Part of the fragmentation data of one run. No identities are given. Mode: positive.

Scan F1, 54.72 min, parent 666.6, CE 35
657.2;0.312 649.3;0.438 634.3;0.307 537.1;0.401 531.1;0.317 501.5;0.362 500.7;1.000 433.8;0.577 397.0;0.353 371.4;0.425

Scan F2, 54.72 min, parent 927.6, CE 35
909.9;1.000 891.8;0.364 868.1;0.672 855.9;0.643 725.4;0.931 717.0;0.791 681.4;0.540

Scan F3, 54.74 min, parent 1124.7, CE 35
1106.6;0.250 1066.5;1.000 995.5;0.062

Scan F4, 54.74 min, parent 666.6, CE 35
649.3;0.307 579.4;0.201 553.6;0.321 539.9;0.250 537.4;0.302 501.6;0.865 500.8;1.000 499.4;0.365 453.7;0.249 411.1;0.225

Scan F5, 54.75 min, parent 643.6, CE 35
627.5;0.207 626.4;0.182 625.1;1.000 615.2;0.213 611.2;0.107 599.3;0.195 562.8;0.093 561.3;0.085 478.2;0.254 431.2;0.241

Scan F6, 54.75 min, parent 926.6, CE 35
908.4;0.408 800.5;0.508 746.6;0.484 647.2;0.998 635.8;0.455 503.2;1.000 464.2;0.691 443.3;0.403 394.9;0.445 362.5;0.773

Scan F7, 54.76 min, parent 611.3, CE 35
579.3;0.490 450.2;0.996 449.2;0.863 448.2;0.268 438.2;0.117 399.3;1.000 398.2;0.698 397.2;0.374 366.3;0.107 195.0;0.191

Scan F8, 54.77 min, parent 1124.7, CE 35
1106.6;0.285 1066.6;1.000 1065.8;0.134 1038.6;0.045 995.7;0.075

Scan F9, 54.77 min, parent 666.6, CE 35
657.3;0.829 634.6;0.586 633.4;0.302 617.3;0.766 614.8;1.000 584.0;0.551 502.3;0.534 501.5;0.392 478.4;0.601 414.0;0.562

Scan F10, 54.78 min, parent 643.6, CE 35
626.4;0.265 625.2;1.000 599.4;0.186 588.3;0.054 532.2;0.052 479.2;0.086 478.1;0.142 432.2;0.091 431.2;0.398 429.3;0.089

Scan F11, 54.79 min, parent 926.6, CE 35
908.6;0.220 880.4;1.000 864.8;0.111 799.9;0.154 786.8;0.176 777.9;0.126 715.2;0.138 670.7;0.313 647.0;0.111 437.3;0.381

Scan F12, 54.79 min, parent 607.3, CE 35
396.2;0.075 395.2;1.000 363.2;0.080

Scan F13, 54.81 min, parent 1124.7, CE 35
1106.7;0.233 1105.9;0.107 1066.6;1.000 1065.7;0.499 995.6;0.076

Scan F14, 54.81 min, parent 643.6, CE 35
626.4;0.183 625.3;1.000 611.0;0.244 607.5;0.118 599.3;0.145 478.2;0.403 449.7;0.141 432.2;0.180 431.2;0.618 413.4;0.133

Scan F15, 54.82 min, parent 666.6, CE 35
607.5;0.658 586.4;0.331 501.9;0.635 501.1;0.977 500.4;1.000 487.5;0.669 414.2;0.412 396.3;0.316 387.4;0.231 377.4;0.481

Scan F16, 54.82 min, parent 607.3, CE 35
396.2;0.064 395.2;1.000 363.2;0.077

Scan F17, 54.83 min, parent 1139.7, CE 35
1121.6;0.403 1081.6;1.000 1010.6;0.046

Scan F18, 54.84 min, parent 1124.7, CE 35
1106.6;0.280 1096.7;0.041 1066.7;1.000 1066.1;0.250 1038.6;0.042 995.5;0.073

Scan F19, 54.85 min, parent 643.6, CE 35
625.2;1.000 610.3;0.110 607.4;0.086 601.2;0.068 520.3;0.067 478.2;0.320 432.1;0.121 431.3;0.211 430.6;0.084 413.3;0.048

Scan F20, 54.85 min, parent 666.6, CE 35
648.5;1.000 634.1;0.590 632.4;0.464 622.3;0.384 610.2;0.376 566.3;0.810 541.2;0.556 502.0;0.376 501.3;0.734 414.5;0.342

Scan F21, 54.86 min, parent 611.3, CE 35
579.2;0.375 450.2;1.000 449.2;0.596 448.2;0.141 399.2;0.697 398.2;0.597 397.2;0.287 367.3;0.124 366.2;0.098 195.1;0.103

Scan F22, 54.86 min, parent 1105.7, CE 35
1078.7;0.169 1077.6;1.000 1061.7;0.127 994.5;0.395 948.6;0.416 896.5;0.178 863.4;0.290 819.6;0.100 749.4;0.186 722.4;0.136

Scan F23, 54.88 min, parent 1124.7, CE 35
1106.6;0.306 1096.6;0.041 1066.6;1.000 1065.8;0.114 1038.6;0.040 995.5;0.076

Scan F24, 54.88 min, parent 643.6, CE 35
627.1;0.101 626.4;0.071 625.4;1.000 599.5;0.080 520.4;0.170 479.1;0.082 478.1;0.162 432.0;0.082 431.3;0.359 386.9;0.130

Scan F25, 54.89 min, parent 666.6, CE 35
648.7;1.000 610.2;0.520 587.0;0.479 552.2;0.950 527.6;0.417 522.1;0.438 519.4;0.768 501.9;0.409 432.7;0.534 311.3;0.599

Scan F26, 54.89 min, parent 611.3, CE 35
579.3;0.401 450.2;1.000 449.3;0.776 448.2;0.229 399.3;0.751 398.2;0.619 397.3;0.335 366.2;0.120 196.2;0.101 195.2;0.126

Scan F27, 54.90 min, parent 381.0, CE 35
313.0;1.000 312.0;0.340

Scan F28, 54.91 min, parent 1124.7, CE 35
1106.5;0.313 1096.7;0.047 1066.7;1.000 1066.0;0.322 1038.7;0.044 995.6;0.088

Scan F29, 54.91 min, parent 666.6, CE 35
652.3;0.687 648.5;0.798 609.4;0.579 607.5;0.268 554.0;0.491 520.2;0.392 501.4;0.937 500.1;1.000 387.5;0.299 342.1;0.306

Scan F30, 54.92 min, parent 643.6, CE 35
634.7;0.084 625.2;1.000 608.6;0.051 583.2;0.059 520.0;0.076 486.2;0.057 478.2;0.256 432.1;0.105 431.1;0.241 237.3;0.052

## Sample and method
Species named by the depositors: Spinacia oleracea
MS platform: LTQ-FT (Thermo Fisher Scientific)
Sample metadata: cultivar: Nihon; tissue: leaf; organism: Spinacia oleracea
Title: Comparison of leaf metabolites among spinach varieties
